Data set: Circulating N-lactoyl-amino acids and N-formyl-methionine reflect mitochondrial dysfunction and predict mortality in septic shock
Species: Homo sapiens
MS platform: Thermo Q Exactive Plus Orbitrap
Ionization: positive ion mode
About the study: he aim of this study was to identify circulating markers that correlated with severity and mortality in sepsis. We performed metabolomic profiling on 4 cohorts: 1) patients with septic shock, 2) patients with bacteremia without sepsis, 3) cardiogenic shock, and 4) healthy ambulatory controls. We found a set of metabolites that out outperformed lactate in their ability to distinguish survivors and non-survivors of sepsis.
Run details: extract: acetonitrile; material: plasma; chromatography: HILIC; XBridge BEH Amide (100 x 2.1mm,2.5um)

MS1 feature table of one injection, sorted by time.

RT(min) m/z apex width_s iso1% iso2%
5.89 622.996 7.8e5 5 - -
5.89 847.065 7.4e5 5 - -
5.89 611.014 7.2e5 6 48 -
5.89 499.990 6.1e5 6 - -
5.89 105.004 5.8e5 16 - -
5.89 775.020 4.1e5 5 - -
5.89 105.582 2.0e5 15 - -
5.89 105.064 1.6e5 6 - -
5.89 520.944 1.5e5 6 - -
5.91 765.062 1.1e6 6 - -
5.91 152.032 1.1e6 5 - -
5.91 707.020 1.0e6 5 - -
5.91 84.044 1.0e6 6 - -
5.91 543.014 9.6e5 5 - -
5.91 529.011 9.4e5 5 - -
5.91 570.012 7.6e5 8 - -
5.91 652.015 7.5e5 5 - -
5.91 540.991 7.3e5 5 - -
5.91 581.992 7.2e5 6 - -
5.91 441.094 5.9e5 5 - -
5.91 871.025 5.9e5 6 - -
5.91 693.017 5.5e5 5 - -
5.91 377.028 5.4e5 5 - -
5.91 459.031 5.2e5 5 - -
5.91 511.971 4.5e5 5 - -
5.91 272.006 4.2e5 33 - -
5.91 371.020 3.6e5 5 - -
5.91 675.976 3.2e5 6 - -
5.91 722.037 3.1e5 6 - -
5.91 569.493 2.7e5 15 - -
5.93 90.977 7.2e5 36 - -
5.93 663.997 6.0e5 7 54 -
5.93 552.972 5.9e5 6 - -
5.93 634.976 4.7e5 5 - -
5.93 187.014 3.0e5 36 - -
5.93 105.042 2.8e5 30 - -
5.93 555.000 2.8e5 18 - -
5.93 289.017 2.5e5 6 - -
5.93 104.920 2.0e5 29 - -
5.95 282.044 8.4e5 8 - -
5.95 364.047 6.8e5 7 - -
5.95 186.981 5.2e5 30 - -
5.95 446.050 4.0e5 7 - -
5.95 457.467 2.9e5 14 - -
5.95 610.056 2.7e5 9 - -
5.95 768.939 2.2e5 13 - -
5.97 878.961 1.1e6 21 - -
5.97 814.500 5.8e5 17 - -
5.97 662.976 5.2e5 20 - -
5.97 269.031 4.9e5 7 - -
5.97 603.985 2.9e5 6 - -
5.97 152.021 2.8e5 7 - -
5.97 528.053 2.7e5 10 - -
5.97 268.945 2.7e5 10 - -
5.97 128.964 2.0e5 11 - -
5.97 192.074 1.7e5 15 - -
5.99 314.020 1.1e6 6 - -
5.99 340.991 8.5e5 7 - -
5.99 481.036 8.1e5 7 - -
5.99 422.994 8.1e5 6 - -
5.99 563.039 7.6e5 7 - -
5.99 257.009 6.8e5 6 - -
5.99 232.017 6.3e5 6 - -
5.99 268.850 5.8e5 34 - -
5.99 269.150 5.2e5 16 - -
5.99 645.042 4.8e5 3 - -
5.99 106.050 4.6e5 6 - -
5.99 504.997 4.4e5 6 - -
5.99 396.023 3.7e5 6 - -
5.99 478.026 3.3e5 5 - -
5.99 337.981 3.2e5 7 - -
5.99 212.972 3.2e5 18 - -
5.99 551.004 3.0e5 5 - -
5.99 129.003 2.4e5 24 - -
6.01 128.950 9.9e5 20 - -
6.01 155.043 7.2e5 7 - -
6.01 259.028 5.6e5 6 - -
6.01 133.061 5.3e5 6 - -
6.01 341.031 5.0e5 8 - -
6.01 292.976 4.0e5 13 - -
6.01 423.034 3.7e5 7 - -
6.01 955.904 3.3e5 18 - -
6.01 128.904 2.6e5 28 - -
6.01 175.006 2.3e5 8 - -
6.01 562.984 2.1e5 5 - -
6.02 168.100 9.1e5 5 - -
6.02 362.095 8.8e5 6 - -
6.02 250.103 7.9e5 6 - -
6.02 105.028 6.5e5 5 - -
6.02 587.040 2.9e5 5 - -
6.02 833.401 2.4e5 7 - -
6.02 598.991 2.2e5 25 - -
6.02 415.959 2.1e5 24 - -
6.04 810.917 4.6e5 23 - -
6.04 211.960 1.6e5 6 - -
6.06 261.046 9.2e5 5 - -
6.06 239.064 8.8e5 5 - -
6.06 217.082 8.0e5 5 - -
6.06 873.902 5.4e5 11 - -
6.06 686.436 4.7e5 26 - -
6.06 657.415 3.5e5 16 - -
6.06 214.056 3.1e5 25 - -
6.06 469.935 2.6e5 15 - -
6.06 104.976 2.6e5 30 - -
6.08 668.894 1.1e6 20 - -
6.08 615.912 1.0e6 13 - -
6.08 130.958 9.6e5 37 - -
6.08 274.911 8.9e5 10 - -
6.08 646.912 7.1e5 23 - -
6.08 460.924 6.1e5 20 - -
6.08 627.892 5.4e5 6 - -
6.08 984.925 4.8e5 16 - -
6.08 140.068 4.6e5 20 - -
6.08 522.430 4.0e5 23 - -
6.08 253.999 3.6e5 8 - -
6.08 318.900 3.5e5 9 - -
6.08 926.883 3.4e5 9 - -
6.08 481.915 3.1e5 15 - -
6.08 616.413 3.0e5 21 - -
6.08 129.004 2.2e5 8 - -
6.08 88.076 1.6e5 11 - -
6.10 697.915 1.1e6 20 - -
6.10 384.072 1.1e6 6 - -
6.10 533.909 1.1e6 13 - -
6.10 738.917 1.0e6 20 - -
6.10 492.907 1.0e6 14 - -
6.10 176.103 9.5e5 3 - -
6.10 302.070 9.4e5 6 - -
6.10 574.910 8.1e5 16 - -
6.10 147.022 7.1e5 36 - -
6.10 294.939 6.5e5 24 - -
6.10 296.009 6.4e5 5 - -
6.10 548.079 5.7e5 3 - -
6.10 943.925 5.1e5 17 - -
6.10 791.899 5.1e5 18 - -
6.10 466.076 5.1e5 5 - -
6.10 542.927 4.9e5 13 - -
6.10 159.076 4.7e5 5 - -
6.10 630.082 4.4e5 5 - -
6.10 862.422 3.6e5 18 - -
6.10 520.945 3.5e5 18 - -
6.10 803.878 3.3e5 9 - -
6.10 463.886 3.3e5 8 - -
6.10 296.918 2.7e5 9 - -
6.10 400.903 2.7e5 11 - -
6.10 844.881 2.6e5 6 - -
6.10 639.874 2.6e5 5 - -
6.10 856.862 2.1e5 10 - -
6.10 730.894 2.0e5 8 - -
6.10 493.409 1.8e5 7 - -
6.12 832.900 1.0e6 23 18 -
6.12 520.920 8.4e5 24 - -
6.12 715.457 8.0e5 26 - -
6.12 481.931 5.5e5 22 - -
6.12 105.005 5.3e5 7 - -
6.12 624.930 5.0e5 23 - -
6.12 698.417 4.2e5 20 - -
6.12 78.107 4.1e5 9 - -
6.12 481.429 4.0e5 18 - -
6.12 780.420 3.5e5 20 - -
6.12 428.124 3.3e5 5 - -
6.12 903.424 3.0e5 22 - -
6.12 135.003 2.4e5 17 - -
6.12 128.937 1.7e5 20 - -
6.12 377.946 1.7e5 21 - -
6.14 645.435 6.2e5 14 - -
6.16 540.973 9.4e5 23 - -
6.16 756.459 8.4e5 9 - -
6.16 855.502 5.4e5 8 - -
6.16 891.945 5.4e5 10 - -
6.16 333.956 5.3e5 18 - -
6.16 932.445 4.2e5 8 - -
6.16 498.970 3.9e5 10 - -
6.16 868.957 3.9e5 33 - -
6.16 510.951 3.7e5 22 - -
6.16 93.667 2.8e5 5 - -
6.16 360.947 2.8e5 25 - -
6.16 268.935 2.4e5 10 - -
6.16 96.329 1.6e5 5 - -
6.18 919.963 1.1e6 10 58 -
6.18 849.940 1.0e6 22 30 -
6.18 75.444 9.5e5 7 - -
6.18 914.903 7.7e5 14 - -
6.18 802.520 4.5e5 7 - -
6.18 950.961 4.5e5 33 - -
6.18 638.513 4.2e5 11 - -
6.18 973.447 3.9e5 17 83 -
6.18 788.935 2.9e5 20 - -
6.18 556.008 2.6e5 8 - -
6.18 105.581 1.9e5 7 - -
6.20 228.022 9.5e5 34 - -
6.20 660.964 9.4e5 14 - -
6.20 896.002 9.1e5 7 54 -
6.20 809.440 6.9e5 22 103 -
6.20 989.985 5.4e5 10 74 -
6.20 679.516 4.7e5 6 - -
6.20 761.519 4.6e5 7 - -
6.20 555.000 4.0e5 9 - -
6.20 476.962 2.8e5 7 - -
6.20 892.918 2.7e5 11 - -
